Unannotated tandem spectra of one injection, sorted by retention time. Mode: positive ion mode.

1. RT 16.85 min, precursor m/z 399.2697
55.054, 1.67 / 72.086, 5.10 / 84.079, 0.69 / 91.056, 2.15
129.072, 1.71 / 147.075, 1.82 / 151.075, 0.92 / 162.104, 0.96
167.068, 2.91 / 182.051, 1.01 / 206.081, 3.23 / 219.057, 4.44
223.004, 3.36 / 235.059, 1.15 / 240.108, 3.49 / 253.041, 2.39
254.111, 2.39 / 275.083, 3.74 / 278.068, 10.02 / 285.090, 3.80
328.259, 1.36 / 345.286, 3.49 / 353.124, 1.41 / 355.239, 5.66
363.291, 2.86 / 381.206, 2.93 / 399.269, 100.00

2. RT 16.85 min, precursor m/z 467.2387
98.986, 15.93 / 154.046, 9.93 / 173.016, 31.58 / 173.026, 31.60
247.090, 12.58 / 277.162, 53.30 / 277.212, 100.00 / 277.227, 26.65
324.165, 43.24 / 331.158, 29.14 / 467.241, 95.17

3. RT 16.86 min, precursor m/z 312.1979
79.053, 40.87 / 86.099, 28.44 / 91.051, 65.76 / 94.069, 14.86
108.040, 47.77 / 147.117, 55.76 / 152.100, 94.50 / 153.108, 94.76
161.092, 19.45 / 193.094, 63.87 / 202.085, 87.11 / 208.025, 22.10
266.136, 100.00

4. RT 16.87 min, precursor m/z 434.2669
145.103, 100.00 / 223.101, 30.99 / 257.124, 99.84 / 291.165, 35.43
434.271, 86.54

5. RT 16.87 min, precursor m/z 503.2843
72.084, 18.92 / 120.080, 9.77 / 148.067, 2.71 / 162.089, 15.60
177.056, 13.34 / 190.086, 6.15 / 245.092, 6.98 / 289.156, 64.45
360.221, 19.03 / 375.080, 17.26 / 388.222, 6.59 / 388.242, 19.76
406.233, 4.49 / 485.230, 19.64 / 503.278, 100.00

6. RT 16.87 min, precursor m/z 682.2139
86.094, 9.65 / 267.136, 8.50 / 310.117, 27.49 / 456.122, 100.00
457.146, 22.24 / 520.161, 47.44 / 652.228, 26.57

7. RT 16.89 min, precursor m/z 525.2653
86.100, 17.28 / 208.098, 11.51 / 212.129, 27.12 / 277.156, 13.29
283.143, 13.43 / 335.161, 19.48 / 382.205, 31.21 / 479.210, 5.82
525.272, 100.00

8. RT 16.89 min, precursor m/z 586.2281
137.062, 100.00 / 151.076, 13.59 / 175.075, 21.94 / 201.058, 7.84
205.080, 7.91 / 207.073, 7.96 / 217.051, 16.29 / 231.059, 16.81
243.061, 77.57 / 249.073, 43.63 / 357.172, 31.35 / 379.106, 43.06
397.107, 49.59 / 397.127, 55.07 / 431.250, 80.35 / 466.239, 23.88
533.174, 51.06

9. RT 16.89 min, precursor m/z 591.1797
181.117, 1.37 / 243.107, 4.75 / 555.109, 7.18 / 591.188, 100.00

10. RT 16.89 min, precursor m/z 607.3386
86.098, 3.34 / 201.056, 15.31 / 337.111, 19.82 / 423.218, 66.67
423.239, 62.96 / 445.161, 30.37 / 460.137, 15.44 / 494.265, 100.00
494.297, 40.01

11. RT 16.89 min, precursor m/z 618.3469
70.066, 10.08 / 86.098, 7.11 / 215.132, 9.10 / 215.145, 9.58
225.114, 6.57 / 243.134, 8.53 / 263.140, 100.00 / 279.127, 16.45
285.110, 2.46 / 319.151, 3.91 / 350.157, 8.19 / 356.240, 6.89
374.173, 2.82 / 435.103, 3.04 / 475.236, 4.77 / 493.210, 9.72
493.223, 4.86 / 507.235, 6.57

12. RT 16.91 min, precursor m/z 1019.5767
327.192, 8.25 / 344.158, 30.65 / 362.163, 30.36 / 424.266, 2.35
457.231, 7.31 / 552.202, 5.35 / 562.286, 5.40 / 587.329, 24.84
660.354, 2.93 / 675.363, 5.92 / 693.388, 51.00 / 756.386, 6.27
773.458, 6.34 / 783.455, 36.68 / 801.447, 100.00 / 888.472, 10.19
1013.887, 3.63

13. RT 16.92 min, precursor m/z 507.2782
70.071, 4.29 / 86.095, 9.51 / 86.105, 1.58 / 120.079, 11.23
166.088, 14.31 / 183.155, 18.49 / 263.111, 11.08 / 337.168, 9.41
376.184, 3.31 / 489.201, 7.56 / 489.244, 11.33 / 507.272, 100.00

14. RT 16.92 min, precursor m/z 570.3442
86.094, 8.89 / 120.083, 5.29 / 125.002, 7.20 / 151.034, 15.83
189.087, 8.86 / 258.107, 85.40 / 313.096, 5.70 / 326.176, 40.72
337.171, 11.83 / 342.114, 17.87 / 526.261, 29.57 / 570.341, 100.00

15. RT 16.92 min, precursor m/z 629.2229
81.037, 5.20 / 147.078, 10.50 / 151.037, 14.20 / 167.068, 31.71
175.066, 15.28 / 175.081, 32.47 / 181.053, 60.01 / 203.068, 18.52
220.070, 8.56 / 233.079, 13.22 / 233.094, 4.41 / 235.093, 84.08
235.107, 17.71 / 343.134, 10.69 / 353.099, 16.27 / 365.103, 22.07
387.154, 5.68 / 415.148, 100.00 / 433.137, 18.03 / 433.158, 42.07
468.296, 18.74 / 593.280, 7.03 / 611.242, 28.54

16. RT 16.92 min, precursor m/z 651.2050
56.051, 0.68 / 198.133, 0.86 / 230.050, 2.31 / 303.073, 2.12
438.140, 1.27 / 441.115, 3.19 / 456.134, 14.87 / 456.153, 2.60
456.175, 0.97 / 457.138, 4.88 / 493.310, 0.68 / 591.156, 2.96
597.227, 2.97 / 621.185, 5.30 / 621.215, 1.14 / 633.271, 2.29
651.200, 100.00

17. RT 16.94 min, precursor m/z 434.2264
70.067, 7.94 / 72.083, 10.74 / 120.083, 20.79 / 144.094, 11.39
144.102, 18.98 / 159.080, 11.96 / 168.079, 12.30 / 178.057, 4.22
209.124, 9.15 / 263.126, 5.13 / 263.175, 38.48 / 416.210, 100.00

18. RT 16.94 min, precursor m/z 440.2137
96.048, 17.63 / 152.104, 24.96 / 152.109, 11.10 / 180.063, 30.17
211.096, 13.08 / 226.089, 20.29 / 230.070, 58.00 / 230.084, 40.93
262.059, 36.41 / 293.132, 30.80 / 317.143, 16.02 / 343.153, 100.00
343.173, 50.00 / 343.185, 8.33 / 399.158, 8.99

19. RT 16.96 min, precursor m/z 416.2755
72.085, 61.46 / 86.096, 48.85 / 86.105, 18.32 / 123.085, 7.30
157.100, 32.98 / 158.117, 70.33 / 162.117, 16.75 / 207.088, 18.94
214.149, 9.63 / 242.157, 46.07 / 253.094, 41.89 / 260.104, 10.62
285.179, 100.00 / 363.153, 25.07 / 363.202, 50.18 / 380.289, 51.33

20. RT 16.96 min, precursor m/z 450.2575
72.088, 5.34 / 86.101, 2.92 / 128.105, 1.78 / 130.067, 5.38
132.083, 14.47 / 136.073, 27.44 / 167.063, 7.12 / 178.076, 6.30
178.088, 21.90 / 182.101, 4.24 / 233.119, 9.61 / 291.133, 14.77
295.163, 10.82 / 319.164, 8.44 / 334.175, 21.57 / 353.196, 11.83
404.151, 9.49 / 432.164, 9.81 / 450.262, 100.00

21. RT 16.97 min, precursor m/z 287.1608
57.071, 12.98 / 69.068, 5.71 / 72.083, 69.87 / 76.046, 11.99
78.045, 6.07 / 79.052, 3.06 / 84.962, 14.26 / 85.068, 19.02
86.098, 100.00 / 91.059, 9.84 / 124.999, 11.53 / 128.105, 56.10
131.066, 3.93 / 147.095, 25.00 / 159.016, 4.33 / 165.088, 4.42
174.957, 4.55 / 184.130, 46.63 / 224.107, 15.43 / 227.159, 20.72
269.162, 16.92 / 269.170, 14.10

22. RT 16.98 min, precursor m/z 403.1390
127.054, 12.85 / 137.057, 11.61 / 143.048, 15.42 / 151.037, 24.38
159.044, 15.01 / 160.056, 15.69 / 167.069, 61.96 / 175.070, 26.86
180.053, 15.21 / 181.062, 12.01 / 187.074, 36.57 / 189.058, 16.37
198.065, 36.79 / 201.052, 17.58 / 210.068, 11.50 / 217.051, 16.08
219.064, 35.96 / 226.065, 32.81 / 231.067, 31.67 / 241.087, 95.12
243.062, 17.02 / 251.105, 11.79 / 252.084, 14.17 / 269.080, 58.25
286.075, 13.43 / 301.110, 100.00 / 339.120, 12.79 / 385.109, 15.58

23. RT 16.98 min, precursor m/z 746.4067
70.067, 12.46 / 102.053, 5.02 / 151.079, 6.10 / 203.127, 70.75
240.096, 100.00 / 258.109, 7.98 / 353.182, 60.67 / 438.278, 62.37
459.218, 10.64 / 484.282, 49.15 / 728.199, 53.58

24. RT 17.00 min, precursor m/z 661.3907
70.064, 3.73 / 86.094, 12.41 / 144.100, 24.10 / 144.111, 3.57
181.086, 12.01 / 183.151, 2.01 / 241.152, 100.00 / 393.237, 8.84
393.253, 11.79 / 445.178, 12.55 / 572.370, 7.12 / 615.243, 3.69
617.248, 14.77 / 625.289, 7.43 / 643.173, 16.97 / 661.395, 22.94

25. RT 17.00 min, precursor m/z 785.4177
120.080, 18.00 / 186.090, 9.96 / 198.115, 7.71 / 226.121, 13.72
233.157, 18.11 / 271.191, 12.03 / 367.207, 31.47 / 375.201, 7.07
383.169, 10.72 / 396.229, 43.58 / 430.251, 15.14 / 441.253, 30.68
469.244, 23.73 / 469.268, 11.86 / 526.252, 50.23 / 526.278, 29.31
561.284, 71.34 / 561.314, 15.13 / 577.341, 39.48 / 583.268, 72.70
583.302, 46.28 / 620.321, 38.63 / 620.350, 100.00 / 626.297, 13.71
650.256, 13.96 / 654.320, 65.34 / 767.377, 80.87 / 769.571, 15.19

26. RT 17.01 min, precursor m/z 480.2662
86.101, 3.61 / 156.073, 7.29 / 165.071, 7.50 / 166.097, 10.03
208.103, 8.42 / 254.104, 23.27 / 309.154, 6.84 / 337.191, 3.57
367.182, 11.19 / 422.216, 21.98 / 462.248, 12.55 / 480.269, 100.00

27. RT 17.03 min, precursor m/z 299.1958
69.072, 3.27 / 70.067, 72.02 / 73.050, 3.36 / 75.046, 5.11
82.069, 3.56 / 86.099, 12.77 / 107.083, 6.11 / 128.072, 15.58
144.102, 100.00 / 153.029, 9.73 / 213.134, 8.61 / 225.153, 5.90
227.151, 2.96 / 248.993, 3.10 / 250.986, 48.29 / 267.010, 9.64
281.045, 19.79 / 283.016, 3.31 / 283.049, 64.50

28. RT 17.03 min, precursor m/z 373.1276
73.051, 27.71 / 75.045, 10.03 / 109.067, 19.35 / 133.015, 10.68
137.061, 13.55 / 151.041, 8.54 / 160.055, 8.79 / 175.076, 12.26
180.964, 18.69 / 211.061, 13.45 / 219.067, 15.42 / 223.937, 24.26
224.929, 24.30 / 227.117, 10.47 / 250.962, 18.33 / 250.984, 14.67
252.950, 11.05 / 252.967, 51.37 / 266.998, 20.81 / 267.019, 15.14
267.994, 28.42 / 268.983, 41.77 / 269.002, 100.00 / 283.059, 35.06
299.107, 12.01 / 327.172, 10.47 / 357.062, 72.17 / 357.081, 13.12

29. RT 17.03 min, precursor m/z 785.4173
86.094, 3.24 / 120.076, 3.83 / 120.086, 4.79 / 177.055, 4.65
226.123, 31.54 / 233.158, 29.37 / 233.176, 5.34 / 283.137, 8.83
301.143, 6.07 / 328.170, 15.84 / 367.201, 40.21 / 415.144, 10.69
418.186, 3.58 / 441.255, 11.02 / 526.273, 18.05 / 561.260, 16.58
561.297, 68.36 / 583.288, 21.12 / 583.311, 21.12 / 620.310, 15.25
620.340, 82.76 / 654.327, 53.66 / 767.329, 14.53 / 785.419, 100.00

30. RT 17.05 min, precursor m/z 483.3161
55.059, 3.41 / 69.073, 11.47 / 72.083, 25.95 / 86.098, 16.37
116.069, 14.87 / 128.108, 23.44 / 156.098, 5.75 / 156.107, 3.83
191.072, 4.24 / 229.152, 11.61 / 246.083, 7.22 / 255.172, 100.00
303.243, 14.70 / 321.179, 2.75 / 321.255, 8.25 / 321.274, 5.50
325.223, 8.30 / 368.241, 8.83 / 368.257, 33.86 / 397.165, 3.06
424.119, 6.32 / 465.299, 13.23

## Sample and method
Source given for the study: vinegar
MS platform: Agilent 5977B,  TripleTOF5600
Material: commercial vinegar
Data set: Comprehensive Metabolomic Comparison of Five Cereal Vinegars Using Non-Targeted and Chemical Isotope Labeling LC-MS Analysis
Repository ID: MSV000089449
